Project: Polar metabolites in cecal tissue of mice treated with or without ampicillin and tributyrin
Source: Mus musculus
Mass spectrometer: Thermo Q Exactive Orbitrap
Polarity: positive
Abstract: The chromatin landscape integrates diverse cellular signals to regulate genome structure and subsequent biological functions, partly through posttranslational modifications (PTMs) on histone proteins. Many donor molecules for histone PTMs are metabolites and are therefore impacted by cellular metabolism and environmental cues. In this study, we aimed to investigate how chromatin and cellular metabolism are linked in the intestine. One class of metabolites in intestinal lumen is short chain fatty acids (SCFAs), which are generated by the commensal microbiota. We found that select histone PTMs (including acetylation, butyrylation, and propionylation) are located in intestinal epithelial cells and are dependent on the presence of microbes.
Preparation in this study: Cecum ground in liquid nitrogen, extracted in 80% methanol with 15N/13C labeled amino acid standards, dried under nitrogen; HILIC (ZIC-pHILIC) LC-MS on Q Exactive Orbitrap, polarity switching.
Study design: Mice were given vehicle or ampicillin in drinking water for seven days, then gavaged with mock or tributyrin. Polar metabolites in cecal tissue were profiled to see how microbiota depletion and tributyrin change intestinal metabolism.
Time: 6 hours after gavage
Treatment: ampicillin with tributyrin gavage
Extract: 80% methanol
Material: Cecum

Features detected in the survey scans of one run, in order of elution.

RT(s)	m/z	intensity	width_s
185	798.597	1.3e5	36
187	59.061	2.3e5	80
187	702.539	4.4e5	56
187	774.541	4.1e5	73
187	727.546	2.0e5	67
187	777.560	1.8e5	56
187	775.601	1.7e5	49
187	755.541	1.6e5	73
189	100.112	7.0e5	104
189	304.300	2.8e5	34
189	102.128	2.0e5	27
189	106.086	1.3e5	29
189	767.540	4.3e5	58
189	716.521	4.1e5	65
189	792.553	3.7e5	71
189	686.573	3.0e5	45
189	714.604	2.9e5	45
189	765.525	2.8e5	56
189	771.608	2.7e5	60
189	796.524	1.4e5	31
189	755.576	1.1e5	38
189	678.472	1.0e5	51
189	779.577	9.7e4	24
189	798.536	8.7e4	27
189	634.540	8.5e4	47
190	102.055	1.3e5	78
190	170.092	8.7e4	96
191	743.541	3.3e5	60
191	700.527	2.8e5	71
191	730.571	1.6e5	34
191	822.635	8.8e4	20
192	139.098	1.2e5	54
193	749.530	5.5e5	67
193	713.607	8.9e4	33
193	742.635	8.6e4	47
194	637.305	1.9e5	109
194	636.555	8.7e4	40
196	61.040	2.8e5	78
196	99.055	1.3e5	107
198	88.112	1.9e5	111
